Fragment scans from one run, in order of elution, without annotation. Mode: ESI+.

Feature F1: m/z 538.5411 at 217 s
strong (>30%): 120.0784 129.1001 130.0688 136.0757 147.1107 159.0906 173.1284 187.1455 201.1202
medium (5-30%): 110.0729 130.1055 139.0849 171.1103 182.0557 183.1486 195.0734 209.0894 211.1415 227.1003 229.1168 231.0945 244.1604 266.1095 268.1285 317.1743 341.1431 353.1296 467.2408

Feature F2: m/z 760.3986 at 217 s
strong (>30%): 129.1019 226.1161 244.1273 275.2050 760.4041
medium (5-30%): 147.1132 171.0718 209.0921 213.0853 240.1291 258.1452 316.1262 327.1686 355.1565 544.2197 545.2133 585.2451 600.2659 657.2969 673.3699 679.0317 679.7267 687.3558 700.3977 711.3594 731.5110 754.3777 754.7161

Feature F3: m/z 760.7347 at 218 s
strong (>30%): 129.1017 213.0844 760.7307
medium (5-30%): 136.0748 147.0767 185.0920 199.0686 202.1242 204.0921 226.1178 227.0641 231.1024 240.1310 244.1285 253.1290 257.1863 258.1463 275.2066 331.1277 344.1259 355.1557 357.1592 381.1622 497.3075 517.2845 544.2064 631.2978 660.2960

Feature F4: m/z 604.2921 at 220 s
strong (>30%): 129.1023 157.1325 185.1268 185.1628
medium (5-30%): 120.0770 130.1110 136.0777 147.1151 158.1342 159.0718 183.1473 186.1275 189.0672 199.0712 202.0789 213.1554 229.1191 230.0765 232.1129 240.1365 250.1201 284.1958 339.0973 396.1122 413.1485 438.1784 525.2130 582.2326

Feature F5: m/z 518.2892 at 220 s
strong (>30%): 102.0512 104.0558 110.0716 120.0792 127.0833 129.0673 129.1021 136.0742 158.0953 167.0823 175.1203 187.1098 198.1250 199.1087 201.1223 203.0848 203.1226 211.1427 215.1336 226.1167 233.0945 269.1262 309.1576 313.1918 434.1860 470.2301 480.2844
medium (5-30%): 243.1359

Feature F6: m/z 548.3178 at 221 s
strong (>30%): 110.0708 120.0788 129.1020 155.0804 173.0880 173.1262 187.1068 199.1783 201.0900 204.1365 211.1441 226.1181 231.0984 240.0925 244.1635 249.0919 325.1852
medium (5-30%): 147.1108 169.0944 175.1168 187.1453 212.1032 258.1115 268.1593 298.1654 313.1894 402.2813 545.7747

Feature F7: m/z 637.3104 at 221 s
strong (>30%): 129.1018 213.0867 226.1181 234.1429 244.1293
medium (5-30%): 102.0562 120.0818 130.1028 171.1126 185.0924 198.1275 199.1093 201.0859 209.0905 214.0907 216.1333 227.1154 240.1352 245.1355 344.1270 387.1677 415.1625 544.2155 585.2565 624.3264 631.3021 631.9765 637.3089

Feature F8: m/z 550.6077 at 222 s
strong (>30%): 129.1014 175.1181
medium (5-30%): 102.0508 115.0847 120.0803 126.0507 132.0996 136.0755 147.1094 157.1313 169.0958 181.0571 183.0762 189.0809 199.1806 201.0849 201.1242 204.1096 240.0969 249.1232 258.1541 259.0914 268.1642 270.1093 286.1775 314.2018 501.9244 531.3149

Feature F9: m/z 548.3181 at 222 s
strong (>30%): 110.0721 120.0809 127.0851 129.1021 173.1283 187.1068 199.1765 201.0890 240.0981 244.1657 259.0908 263.0979 303.2119 341.2197
medium (5-30%): 102.0528 130.1038 147.1109 167.0789 169.0936 169.1328 171.0745 173.0929 175.1151 211.1440 249.0978 252.1345 267.1112 343.2124

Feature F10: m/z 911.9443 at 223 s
strong (>30%): 288.1151 316.1117 387.1500 911.9493
medium (5-30%): 129.1007 130.0860 147.1105 227.0656 245.0779 258.1087 260.1954 317.1151 319.1175 331.1981 369.1348 375.2162 376.2160 388.1484 486.2164 487.2280 502.1751 503.3228 702.2811 705.4105 706.4598 754.3853 771.3129 889.5097

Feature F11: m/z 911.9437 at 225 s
strong (>30%): 227.0667 316.1115 387.1487 911.9443
medium (5-30%): 129.1021 147.1100 187.0716 187.1068 227.1009 245.0727 260.1956 317.1119 345.1782 369.1378 375.2246 388.1487 447.2492 486.2178 503.3163 526.2358 604.3571 608.7952 669.8274 702.3033 705.4036 789.9191 807.0736 902.9465

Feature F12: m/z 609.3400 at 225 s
strong (>30%): 129.1006 322.1837
medium (5-30%): 110.0731 112.0838 120.0827 136.0777 146.0650 155.0845 159.0932 169.1303 175.1179 186.1199 187.1383 190.0957 207.1120 217.0747 226.1176 229.1195 235.1114 255.1467 279.1361 293.1342 316.1158 344.1977 370.1988 387.1545 460.7592 481.2790

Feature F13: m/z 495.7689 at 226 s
strong (>30%): 129.1011 136.0769 146.0600 201.1202 241.1366 489.2722
medium (5-30%): 104.0506 110.0716 130.1017 147.1111 155.0789 157.0989 158.0891 166.0845 183.1086 191.0839 195.1170 209.0899 215.1080 215.1307 229.1354 240.1315 254.1601 286.1856 287.1400 366.1960 447.2624 448.2657

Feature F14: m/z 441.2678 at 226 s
strong (>30%): 110.0702 120.0793 129.1020 155.0806 185.0855 233.1663 235.1162 334.1813
medium (5-30%): 112.0880 156.0783 156.1032 166.0591 175.1172 176.1194 201.1275 209.1347 240.1317 244.1288 261.1573 275.2053 279.1297 296.2007 297.1537 300.1493 332.1837 369.1717 381.1934 407.2201

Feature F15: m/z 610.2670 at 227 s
strong (>30%): 101.0728 110.0712 129.1019 136.0744 143.1223 158.0933 169.1329 175.1175 322.1839 610.2614
medium (5-30%): 115.0480 115.0842 141.1056 169.0980 180.1021 199.0677 229.1225 235.1065 244.1249 244.1624 254.1643 262.1528 264.1066 268.1580 272.1632 301.1528 323.1849 388.2079

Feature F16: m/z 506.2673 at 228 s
strong (>30%): 110.0710 129.1023 136.0751 159.0902 169.0992 201.1204 212.1017
medium (5-30%): 91.0569 102.0541 137.0775 141.1020 147.1110 155.0791 171.1149 201.0827 225.1354 226.1545 227.0981 229.1112 239.1083 253.1247 257.0928 269.1214 294.1789 311.2123 317.1601 318.1476 326.1904

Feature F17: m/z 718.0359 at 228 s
strong (>30%): 129.1018 718.0367
medium (5-30%): 102.0561 110.0706 130.0909 147.1144 185.0906 186.0883 208.1055 209.0906 213.0865 216.1317 226.1178 227.1197 240.1330 244.1283 260.1958 284.1245 344.1257 355.1607 373.1738 387.1679 415.1667 544.2121 603.4314 672.2992 711.7011 712.0352

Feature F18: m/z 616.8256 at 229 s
strong (>30%): 110.0699 129.1018 136.0753 171.0754 175.1183 197.0916 215.1042 217.0813 245.0760 312.1168 330.1277 375.2350 503.3282 540.0008 590.3622 616.8259
medium (5-30%): 199.0708 216.1324 262.1518 284.1183 286.1065 339.1655 346.1238 387.7430 400.2533 459.1699 560.3066 607.8203

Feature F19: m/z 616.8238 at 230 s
strong (>30%): 110.0717 120.0795 129.1016 136.0741 143.1157 167.0798 169.0980 169.1349 175.1171 189.0897 197.0945 198.1211 199.1057 201.1180 215.1369 217.0819 235.1134 245.0753 286.1392 288.1483 312.1151 346.1249 375.2304 452.2519 509.7619 540.0060 559.2833 616.8284

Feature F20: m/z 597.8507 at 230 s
strong (>30%): 129.1006 200.1397 282.1632 379.2181 379.7183 563.3318
medium (5-30%): 110.0723 120.0800 126.0542 155.1177 158.0933 183.1117 183.1478 186.1213 195.1134 199.1115 201.1366 211.1427 227.1004 229.1290 255.1462 330.6985 331.1963 369.2186 449.2488 466.2740 467.2823 564.3361

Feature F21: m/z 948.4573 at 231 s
strong (>30%): 316.1113 387.1506
medium (5-30%): 129.1014 133.0616 143.1197 169.0950 171.1108 187.0672 215.1476 217.0816 227.0646 245.0773 270.1050 284.1201 288.1175 289.1179 298.1032 301.1512 317.1107 369.1354 386.2365 388.1487 430.2002 486.2225 500.2012 502.1799 765.4186 948.4571

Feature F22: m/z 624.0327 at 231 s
strong (>30%): 622.0284
medium (5-30%): 540.0054
weak (<5%): 331.9527 351.9578 393.9705 413.9744 415.9703 455.9859 475.9914 477.9877 541.0071 558.0161 624.0282

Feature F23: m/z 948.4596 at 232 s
strong (>30%): 227.0651 245.0748 316.1134 387.1493
medium (5-30%): 129.1024 133.0595 169.0981 187.0694 187.1101 204.0958 211.1393 217.0830 228.0667 258.1086 286.1030 286.1382 288.1177 301.1485 317.1154 355.1282 357.1790 369.1363 388.1529 486.2151 502.1776 814.3791 865.4891 948.4660

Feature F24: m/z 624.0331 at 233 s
strong (>30%): 622.0281
medium (5-30%): 540.0039
weak (<5%): 331.9519 393.9701 413.9764 415.9718 455.9861 475.9935 477.9866 558.0139 624.0320

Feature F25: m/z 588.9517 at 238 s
strong (>30%): 120.0792 129.1027 136.0756 201.1197 213.0845 215.1355 226.1166 227.1055 235.1090 244.1274 245.1249 284.1216 346.2444
medium (5-30%): 147.0699 155.1147 187.1439 199.1022 213.1154 254.1534 270.1069 299.1675 344.1349 379.2012 444.2361 549.2598 551.2340 558.0212 576.2866

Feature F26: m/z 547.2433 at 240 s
strong (>30%): 102.0553 110.0713 111.0719 113.0678 120.0809 129.1031 136.0729 141.1040 145.0615 157.0980 159.0923 169.0939 175.1166 185.0918 187.1060 201.1243 209.0541 212.1428 213.0873 227.1037 229.1213 245.1283 269.1911 298.1438 343.1715 453.2021 521.2430 542.2806

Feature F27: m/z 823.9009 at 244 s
strong (>30%): 102.0551 120.0781 129.1028 157.0599 173.1315 175.0695 185.0930 187.1081 199.1073 207.0785 227.1019 228.1328 264.1019 286.0992 326.1719 327.1704 367.1274 423.2116 455.2021 480.2273 578.7736 616.2955 620.8308 635.3250 672.3488 672.8472 773.3945 823.9055

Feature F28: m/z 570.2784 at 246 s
strong (>30%): 102.0567 104.0521 120.0794 129.1014 171.1117 183.1476 185.0887 213.0882 215.1438 227.1006 240.1324 276.1680 390.1908
medium (5-30%): 110.0704 175.1188 199.1043 213.1575 217.0855 253.0931 280.1011 318.1244 358.1505 366.1878 389.2008 402.2150 423.2307 473.1947 479.2291

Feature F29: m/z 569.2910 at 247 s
strong (>30%): 110.0714 120.0807 129.1008 136.0771 157.0946 157.1351 169.1329 183.1458 199.1071 201.1196 227.1042 255.1493 423.2172
medium (5-30%): 130.0562 137.0763 159.0896 161.1272 171.0812 172.1157 223.1219 226.1141 226.1535 229.1194 246.0892 365.1914 376.1651 498.3497 536.3229

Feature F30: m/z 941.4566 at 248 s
strong (>30%): 211.1438 503.2448 741.3473 742.3549 941.4589
medium (5-30%): 136.0759 184.1475 187.1075 201.1306 242.1544 250.1226 255.0593 265.1176 293.1118 298.1750 374.2077 375.2020 411.2591 456.2198 457.2487 531.2010 556.3113 574.3182 604.2761 608.2596 743.3389 759.3195 939.5048

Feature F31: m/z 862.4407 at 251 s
strong (>30%): 862.4394
medium (5-30%): 327.6732 357.1793 413.1837 750.3738
weak (<5%): 104.0548 112.0870 159.0894 175.1179 240.1326 255.0618 260.1262 284.1304 309.1506 355.0973 414.1924 415.1736 415.2298 431.2006 476.1927 521.2164 528.2874 541.2658 581.3553 623.0299 659.6671 833.4287 844.4278

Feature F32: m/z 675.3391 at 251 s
strong (>30%): 101.0699 129.1009 183.0743 270.1111 514.7797 675.3316
medium (5-30%): 120.0795 136.0751 141.1033 157.0610 169.0968 213.0858 215.1414 216.1309 217.0778 227.0982 243.1437 245.0916 259.0944 265.1151 288.1250 329.1725 398.2293 416.1602 453.1797 466.1961 634.3016 673.3657

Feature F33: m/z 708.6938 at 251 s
strong (>30%): 120.0801 129.1022 159.0811 201.1219 226.1224
medium (5-30%): 131.0775 136.0744 139.0878 141.1039 167.0814 170.0945 182.0760 185.1281 197.1291 202.0796 235.1124 240.1071 240.1310 243.1396 257.1619 266.1165 297.1489 314.1066 451.1608 469.2003 600.2954 632.3402 692.2997

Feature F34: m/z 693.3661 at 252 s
strong (>30%): 129.1054 243.1346 247.1102 248.1106
medium (5-30%): 120.0804 155.0820 167.0738 169.1324 171.1110 173.0917 173.1253 183.1540 185.1235 187.1062 215.1388 217.1320 226.1501 227.1018 240.0992 272.1597 273.1700 327.1482 327.2310 453.2566 454.2636 556.3124 641.2935 655.3665

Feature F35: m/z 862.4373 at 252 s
strong (>30%): 862.4393
medium (5-30%): 102.0527 116.0706 211.1413 239.0888 260.1255 302.1836 316.1051 325.1864 344.1976 356.2008 357.1740 359.1659 366.2050 369.1476 371.1805 413.1711 452.3097 456.1380 472.2350 504.2657 559.2735 569.3037 570.1968 611.3019 656.7466 818.2500 834.4287

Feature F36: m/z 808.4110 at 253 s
strong (>30%): 129.1015 215.1388 226.1191 808.4037
medium (5-30%): 130.1004 155.0822 203.0983 216.1395 231.1026 242.1813 276.1349 279.1414 326.1652 344.1794 366.1812 373.1670 473.1810 485.2029 549.2546 605.7936 627.3234 627.8085 636.3237 649.3600 686.8464 700.8424 701.3361 701.8470

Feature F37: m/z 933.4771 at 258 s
strong (>30%): 933.4776
medium (5-30%): 110.0715 175.1161 358.1799 484.2272
weak (<5%): 129.0971 147.0795 183.1515 226.1167 236.1193 242.1792 245.0932 272.1599 313.1445 341.1421 362.1641 387.2205 445.2119 516.1926 582.2468 586.2525 588.2299 615.3117 643.5330 723.1545 752.4035 843.3926 891.4099

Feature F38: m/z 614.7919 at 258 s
strong (>30%): 110.0710 120.0799 129.1017 173.1290 185.0924 187.1081 201.1214 213.0852 218.1512 270.1904 283.1755 425.2010
medium (5-30%): 116.0689 136.0748 169.1334 183.1483 212.1428 227.0609 229.1175 244.1642 245.0775 247.1192 253.1645 298.1367 389.2721 451.2101 530.2805 585.3355

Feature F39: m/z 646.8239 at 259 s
strong (>30%): 110.0689 129.1017 185.0923 201.1223 229.1161 305.1563 358.1593 608.3112 644.0095
medium (5-30%): 104.0529 120.0835 147.0771 153.1004 156.0808 159.0903 171.1113 187.1085 195.0707 202.1248 213.0892 226.1497 262.1491 296.1562 384.1828 533.2747 609.3154 641.6512 643.3204

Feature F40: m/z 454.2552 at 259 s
strong (>30%): 110.0686 120.0808 129.1020 136.0746 159.0892 175.1234 201.1206
medium (5-30%): 153.0647 156.0768 173.1254 187.0630 193.0978 199.1737 200.1372 213.1226 215.1004 235.1432 237.1203 262.1165 263.1383 263.9047 273.1125 274.1393 312.1030 345.6762 357.2130 363.2292 434.2678

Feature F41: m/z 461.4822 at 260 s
strong (>30%): 110.0706 129.1020 173.1276 217.0827 226.1140
medium (5-30%): 120.0796 133.0593 155.0907 159.0916 171.0757 171.1106 174.1283 187.1088 189.0884 199.1063 215.1001 226.1526 239.1471 240.1290 244.1280 261.1528 266.1232 268.1067 285.1318 314.1303 372.1843 385.2119 413.1801

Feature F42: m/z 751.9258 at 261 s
strong (>30%): 129.0658 129.1024 137.0797 147.0728 185.1633 187.1035 199.1071 213.1593 214.1603 215.1361 227.1035 228.1359 235.1172 244.1717 289.0878 328.1593 341.1841 396.1917 487.3360 503.2543 546.2520 546.7947 595.3295 595.8298 596.3370 647.3600 671.9045 751.9263

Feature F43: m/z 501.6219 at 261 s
strong (>30%): 136.0751 185.1645 199.1071 213.1604 227.1030 235.1086 340.1838
medium (5-30%): 102.0562 110.0713 120.0805 129.1039 147.1155 152.1082 158.0921 171.1115 197.1293 200.1109 215.1381 228.1064 249.1581 253.1647 255.0608 277.1467 328.1486 357.2235 382.2018 406.2005 487.3356

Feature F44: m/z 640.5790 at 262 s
strong (>30%): 157.1332 185.1280 237.1221 254.1476 272.1609 290.1144 302.1490 327.2035
medium (5-30%): 110.0725 129.1015 159.0904 186.0878 188.0731 205.0967 213.0870 226.1139 244.1243 260.1032 292.1436 303.1532 310.1392 361.1536 401.1805 493.7194 553.7562 566.0151 567.2369 567.7506

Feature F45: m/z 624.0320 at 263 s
strong (>30%): 622.0288
medium (5-30%): 477.9876 540.0053
weak (<5%): 331.9517 351.9588 393.9696 413.9760 415.9709 455.9853 475.9918 541.0077 558.0167 624.0331

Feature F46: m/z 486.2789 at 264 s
strong (>30%): 110.0702 120.0782 129.1018 175.1180 183.1147 209.0900 219.1512 240.1381
medium (5-30%): 103.0565 139.0862 147.1121 169.1293 173.1218 190.1002 197.1275 208.1081 225.1020 226.1196 233.1550 235.1158 239.1512 258.1547 286.1417 337.1423 339.1974 342.1576 354.2271 414.2361

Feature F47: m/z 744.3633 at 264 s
strong (>30%): 129.1009 247.1064 260.0850 283.1763 331.1210 384.1460 402.1607 529.2742 530.2808
medium (5-30%): 110.0716 120.0788 136.0758 141.1009 173.1254 186.1211 244.0863 261.0878 284.1708 300.1157 328.1816 329.1870 332.1285 346.1425 374.1683 385.1550 400.2082 516.2631 629.3430

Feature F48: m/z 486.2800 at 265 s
strong (>30%): 120.0793 129.1011 175.1174 226.1166 240.1312 253.1624
medium (5-30%): 103.0504 114.1042 136.0748 139.0917 141.1010 159.0898 181.0933 185.0972 197.1268 201.1212 225.1169 226.1516 227.0957 243.1385 248.1215 254.1577 325.1891 353.2199 416.2989 417.3100 452.1768 468.2343

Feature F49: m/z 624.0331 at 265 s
strong (>30%): 622.0288
medium (5-30%): 540.0046
weak (<5%): 331.9543 393.9688 413.9757 415.9698 455.9867 475.9929 477.9877 541.0073 558.0156 624.0314

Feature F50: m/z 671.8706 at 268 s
strong (>30%): 120.0791 129.1015 159.0928 185.1649 199.1056 213.0848 227.0993 258.1110 565.7971 566.2939
medium (5-30%): 110.0698 136.0768 159.0697 167.1244 171.1464 185.0876 186.1243 197.1242 199.1771 200.1360 226.1490 242.1204 243.1366 300.1582 372.1886 454.2192 529.2620 566.7932

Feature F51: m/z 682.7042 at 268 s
strong (>30%): 120.0804 129.1022 173.1276 201.1223 622.0251
medium (5-30%): 116.0677 128.1089 136.0727 147.0787 171.1109 187.1456 211.1442 214.1593 228.1682 229.1158 242.1563 251.1014 259.0901 283.1418 301.1485 301.1774 358.1584 389.2383 411.2308 595.6575 623.0350 630.3401 660.2815

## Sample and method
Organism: Mus musculus
MS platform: maXis
Preparation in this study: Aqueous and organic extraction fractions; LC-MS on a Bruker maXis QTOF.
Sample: extract: aqueous
Study: Mouse dataset
Keywords: Mouse
